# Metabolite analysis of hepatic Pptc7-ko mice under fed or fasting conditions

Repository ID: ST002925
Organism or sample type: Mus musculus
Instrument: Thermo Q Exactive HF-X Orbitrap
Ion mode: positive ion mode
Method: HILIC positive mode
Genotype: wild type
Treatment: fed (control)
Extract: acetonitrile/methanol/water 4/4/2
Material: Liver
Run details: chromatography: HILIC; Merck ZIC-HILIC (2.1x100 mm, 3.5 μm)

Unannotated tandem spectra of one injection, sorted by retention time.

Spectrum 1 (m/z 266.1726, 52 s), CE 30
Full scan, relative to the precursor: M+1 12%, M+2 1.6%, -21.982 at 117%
266.1728 1.00

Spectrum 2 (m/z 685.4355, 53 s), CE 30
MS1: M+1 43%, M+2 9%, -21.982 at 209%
670.4106 0.01,
685.4357 1.00

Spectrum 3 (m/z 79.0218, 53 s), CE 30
61.0114 0.25,
62.0192 0.06,
62.9906 0.03,
63.9985 0.64,
79.0219 1.00

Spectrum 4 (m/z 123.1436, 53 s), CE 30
78.0344 0.15,
80.0501 1.00,
96.0449 0.18,
106.0292 0.11

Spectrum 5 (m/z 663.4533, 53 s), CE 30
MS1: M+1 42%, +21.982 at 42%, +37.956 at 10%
383.1407 0.08,
439.2034 0.43,
495.2661 1.00,
551.3287 0.13

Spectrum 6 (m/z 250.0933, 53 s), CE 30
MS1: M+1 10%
136.0620 1.00,
250.0936 0.11

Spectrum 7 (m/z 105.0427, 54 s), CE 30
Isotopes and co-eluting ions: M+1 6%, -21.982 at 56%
55.9471 0.05,
61.0848 0.08,
78.0344 0.08,
79.0548 0.07,
103.0544 0.11,
105.0452 1.00

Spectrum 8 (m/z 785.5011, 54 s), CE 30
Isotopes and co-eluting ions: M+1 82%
123.0556 1.00,
439.2032 0.19,
495.2661 0.94,
551.3287 0.37,
607.3915 0.06

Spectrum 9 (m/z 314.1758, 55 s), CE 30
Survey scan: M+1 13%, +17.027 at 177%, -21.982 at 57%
116.9984 0.05,
220.1673 0.91,
269.1421 0.48,
270.1498 0.16,
314.1761 1.00

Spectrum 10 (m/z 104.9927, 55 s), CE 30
53.9220 0.53,
59.0692 0.89,
61.0849 0.48,
79.0549 1.00,
82.0394 0.49,
96.9944 0.48,
103.0546 0.56

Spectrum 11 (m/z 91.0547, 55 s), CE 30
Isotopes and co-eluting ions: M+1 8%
65.0393 0.17,
91.0549 1.00

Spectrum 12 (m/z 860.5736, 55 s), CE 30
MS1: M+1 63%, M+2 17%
91.0548 0.60,
106.0656 0.05,
181.1013 0.12,
198.1279 1.00

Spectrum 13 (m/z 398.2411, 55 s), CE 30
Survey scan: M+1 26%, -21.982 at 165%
398.2416 1.00

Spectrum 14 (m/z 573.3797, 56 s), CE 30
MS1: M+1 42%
91.0548 0.36,
181.1012 0.09,
198.1279 1.00

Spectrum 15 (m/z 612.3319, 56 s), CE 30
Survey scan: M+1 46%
91.0548 0.41,
181.1012 0.10,
198.1279 1.00

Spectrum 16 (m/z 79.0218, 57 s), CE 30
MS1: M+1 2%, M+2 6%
61.0114 0.23,
62.0192 0.06,
62.9907 0.03,
63.9985 0.64,
79.0220 1.00

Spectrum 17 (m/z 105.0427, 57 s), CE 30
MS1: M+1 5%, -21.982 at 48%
66.0975 0.45,
79.0550 1.00

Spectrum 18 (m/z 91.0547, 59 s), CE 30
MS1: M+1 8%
65.0393 0.17,
91.0549 1.00

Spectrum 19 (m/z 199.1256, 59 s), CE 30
91.0548 1.00,
92.0582 0.98,
107.0689 0.04,
182.1047 0.14

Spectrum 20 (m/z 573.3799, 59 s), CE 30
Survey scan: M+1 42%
91.0548 0.34,
181.1012 0.08,
198.1279 1.00

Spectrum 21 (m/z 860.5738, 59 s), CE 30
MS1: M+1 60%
91.0548 0.64,
106.0655 0.05,
181.1012 0.12,
198.1279 1.00

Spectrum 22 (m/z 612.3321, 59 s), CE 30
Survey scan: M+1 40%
91.0548 0.41,
181.1012 0.09,
198.1279 1.00

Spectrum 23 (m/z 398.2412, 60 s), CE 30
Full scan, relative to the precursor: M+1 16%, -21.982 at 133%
398.2417 1.00,
398.4353 0.01

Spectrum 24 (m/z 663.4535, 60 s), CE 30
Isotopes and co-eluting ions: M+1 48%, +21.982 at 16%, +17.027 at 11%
383.1407 0.08,
439.2034 0.41,
495.2661 1.00,
551.3286 0.14

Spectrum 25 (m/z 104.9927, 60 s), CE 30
77.0153 0.66,
79.0548 0.72,
103.0546 1.00

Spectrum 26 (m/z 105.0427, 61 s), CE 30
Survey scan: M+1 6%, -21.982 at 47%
79.0548 1.00,
97.0503 0.83,
103.0548 0.95

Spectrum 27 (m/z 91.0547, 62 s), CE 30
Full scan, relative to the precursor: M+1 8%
65.0393 0.17,
91.0548 1.00

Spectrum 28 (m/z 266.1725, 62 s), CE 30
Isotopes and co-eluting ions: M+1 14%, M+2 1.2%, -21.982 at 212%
100.1125 0.01,
266.1727 1.00

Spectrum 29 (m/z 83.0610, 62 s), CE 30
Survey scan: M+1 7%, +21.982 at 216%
55.0550 0.02,
56.0502 0.03,
83.0610 1.00

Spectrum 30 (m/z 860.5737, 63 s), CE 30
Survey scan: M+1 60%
91.0549 0.58,
106.0656 0.04,
181.1013 0.12,
198.1279 1.00
